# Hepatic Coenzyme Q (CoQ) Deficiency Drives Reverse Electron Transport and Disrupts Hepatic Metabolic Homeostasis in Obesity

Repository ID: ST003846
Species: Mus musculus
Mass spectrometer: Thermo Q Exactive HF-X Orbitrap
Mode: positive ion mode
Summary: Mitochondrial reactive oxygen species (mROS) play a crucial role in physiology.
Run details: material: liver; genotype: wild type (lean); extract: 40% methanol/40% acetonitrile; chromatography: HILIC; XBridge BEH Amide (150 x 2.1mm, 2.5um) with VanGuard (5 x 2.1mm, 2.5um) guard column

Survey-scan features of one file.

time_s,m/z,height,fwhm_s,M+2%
409,437.088,3.5e4,7,-
409,148.097,3.3e4,8,-
409,362.138,3.0e4,5,-
409,216.123,3.0e4,8,-
409,257.003,3.0e4,10,-
409,258.029,2.6e4,5,-
409,295.034,2.6e4,11,-
409,323.033,2.3e4,15,-
409,166.086,2.2e4,52,-
409,317.016,2.1e4,13,-
409,481.052,2.0e4,5,-
409,125.016,2.0e4,56,-
409,83.086,2.0e4,45,-
409,174.128,2.0e4,63,-
409,306.050,1.8e4,5,-
409,169.127,1.7e4,42,-
409,256.995,1.6e4,7,-
409,150.113,1.6e4,41,-
409,213.153,1.6e4,16,-
410,245.107,1.8e5,17,-
410,290.076,1.1e5,7,-
410,157.061,9.0e4,11,-
410,459.070,6.5e4,7,-
410,145.050,6.1e4,5,-
410,134.081,6.1e4,10,-
410,384.120,5.9e4,7,-
410,583.146,5.5e4,5,-
410,375.099,5.4e4,15,-
410,393.298,4.9e4,29,-
410,268.095,4.7e4,7,-
410,413.266,4.1e4,31,-
410,174.088,3.3e4,10,-
410,267.089,2.4e4,19,-
410,337.143,2.4e4,15,-
410,163.123,2.3e4,44,-
410,230.096,2.2e4,9,-
410,371.163,2.2e4,41,-
410,136.062,2.1e4,46,-
410,263.038,2.1e4,12,-
410,259.061,1.9e4,16,-
410,268.052,1.8e4,7,-
410,446.136,1.7e4,13,-
410,213.124,1.7e4,39,-
410,252.123,1.7e4,28,-
410,226.108,1.5e4,15,-
410,133.076,1.5e4,25,-
412,359.125,1.5e5,13,-
412,288.075,1.2e5,5,-
412,343.124,9.3e4,8,-
412,127.039,8.1e4,7,-
412,430.162,8.0e4,10,-
412,289.092,7.6e4,8,-
412,387.087,7.2e4,8,-
412,386.124,5.0e4,12,-
412,97.029,4.6e4,7,-
412,276.127,4.4e4,12,-
412,85.029,4.3e4,5,-
412,163.060,4.0e4,7,-
412,259.081,3.8e4,7,-
412,126.022,3.7e4,34,-
412,184.091,3.3e4,18,-
412,338.043,3.1e4,7,-
412,180.087,2.9e4,7,-
412,198.097,2.8e4,5,-
412,402.098,2.7e4,10,-
412,307.102,2.7e4,7,-
412,441.092,2.6e4,8,-
412,257.100,2.6e4,39,-
412,330.098,2.6e4,10,-
412,155.070,2.5e4,76,-
412,189.073,2.5e4,32,-
412,310.057,2.5e4,5,-
412,501.199,2.2e4,10,-
412,304.061,2.2e4,16,-
412,485.130,2.2e4,5,-
412,224.095,2.2e4,13,-
412,290.124,2.0e4,11,-
412,354.009,1.9e4,5,-
412,134.097,1.9e4,48,-
412,334.137,1.5e4,10,-
412,572.236,1.5e4,8,-
413,239.002,6.6e4,10,-
413,281.048,6.3e4,9,-
413,288.087,5.3e4,16,-
413,418.155,5.2e4,5,-
413,144.950,4.3e4,50,-
413,282.100,3.5e4,5,-
413,263.056,3.1e4,13,-
413,252.078,2.8e4,9,-
413,187.058,2.7e4,31,-
413,261.076,2.5e4,12,-
413,381.298,2.1e4,27,-
413,204.123,2.1e4,64,-
413,457.161,2.1e4,10,-
413,146.948,2.0e4,60,-
413,243.134,2.0e4,38,-
413,297.022,1.8e4,10,-
413,315.087,1.8e4,12,-
413,287.092,1.8e4,12,-
413,156.077,1.6e4,8,-
413,317.115,1.6e4,30,-
413,194.103,1.5e4,13,-
413,144.919,1.5e4,54,-
415,276.156,8.4e4,8,-
415,265.116,6.2e4,42,-
415,174.008,4.1e4,10,-
415,195.989,3.9e4,9,-
415,191.980,3.8e4,9,-
415,289.071,3.4e4,14,-
415,277.993,3.4e4,10,-
415,229.051,3.2e4,15,-
415,153.979,2.2e4,8,-
415,196.975,2.1e4,9,-
415,250.993,2.0e4,8,-
415,219.951,2.0e4,11,-
415,225.968,1.9e4,9,-
415,322.981,1.8e4,6,-
415,231.066,1.8e4,23,-
415,218.957,1.7e4,6,-
415,254.975,1.7e4,9,-
415,336.153,1.6e4,19,-
415,346.233,1.5e4,30,-
416,210.899,1.2e5,58,-
416,145.979,9.3e4,60,-
416,131.082,8.9e4,6,-
416,422.106,5.5e4,8,-
416,159.996,3.9e4,13,-
416,203.053,2.8e4,15,-
416,142.048,2.6e4,8,-
416,128.071,2.4e4,23,-
416,193.972,2.3e4,13,-
416,147.013,2.2e4,20,-
416,301.954,1.9e4,13,-
416,193.976,1.6e4,8,-
417,102.056,1.8e5,13,-
417,74.061,1.5e5,14,-
417,164.030,1.1e5,17,-
417,229.155,9.5e4,8,-
417,267.885,4.3e4,34,-
417,259.943,3.2e4,16,-
417,179.035,1.7e4,16,-
417,144.063,1.5e4,18,-
418,212.897,1.1e5,57,-
418,316.176,8.7e4,9,-
418,147.077,6.6e4,7,-
418,104.959,6.0e4,39,-
418,147.978,4.5e4,63,-
418,126.055,4.3e4,12,-
418,280.092,2.1e4,5,-
418,130.967,2.0e4,44,-
418,325.915,2.0e4,9,-
418,145.097,1.8e4,31,-
418,118.066,1.6e4,45,-
418,298.187,1.5e4,41,-
420,86.061,1.7e5,8,-
420,276.940,1.1e5,58,-
420,187.012,6.8e4,58,-
420,265.960,3.5e4,13,-
420,331.932,2.5e4,11,-
420,214.895,2.5e4,54,-
420,269.994,2.3e4,13,-
420,140.107,1.8e4,49,-
421,258.110,7.1e4,7,-
421,194.079,2.7e4,31,-
421,122.970,2.7e4,54,-
421,211.181,1.5e4,28,-
421,157.134,1.5e4,49,-
423,236.080,7.1e4,9,-
423,152.949,1.7e4,12,-
424,299.058,1.6e5,9,-
424,220.106,1.6e5,9,-
424,174.113,2.1e4,12,-
425,302.160,2.1e5,9,-
425,244.932,6.6e4,14,-
425,231.170,4.2e4,8,-
425,335.125,3.7e4,34,-
425,172.097,2.6e4,42,-
425,226.988,2.1e4,13,-
425,276.196,1.6e4,28,-
425,159.113,1.5e4,44,-
427,120.081,1.1e5,46,-
427,162.929,5.7e4,16,-
427,170.081,1.9e4,9,-
427,250.949,1.7e4,11,-
427,314.160,1.7e4,16,-
427,374.858,1.5e4,8,-
428,134.081,1.4e5,7,-
428,175.083,1.2e5,8,-
428,274.910,5.6e4,12,-
428,116.071,4.7e4,9,-
428,129.053,4.4e4,17,-
428,302.974,2.7e4,14,-
428,318.900,2.5e4,10,-
428,340.882,2.3e4,12,-
428,98.061,2.1e4,9,-
428,207.159,1.7e4,62,-
428,188.092,1.6e4,14,-
428,149.931,1.5e4,12,-
429,168.946,1.1e5,15,-
429,202.922,1.0e5,14,-
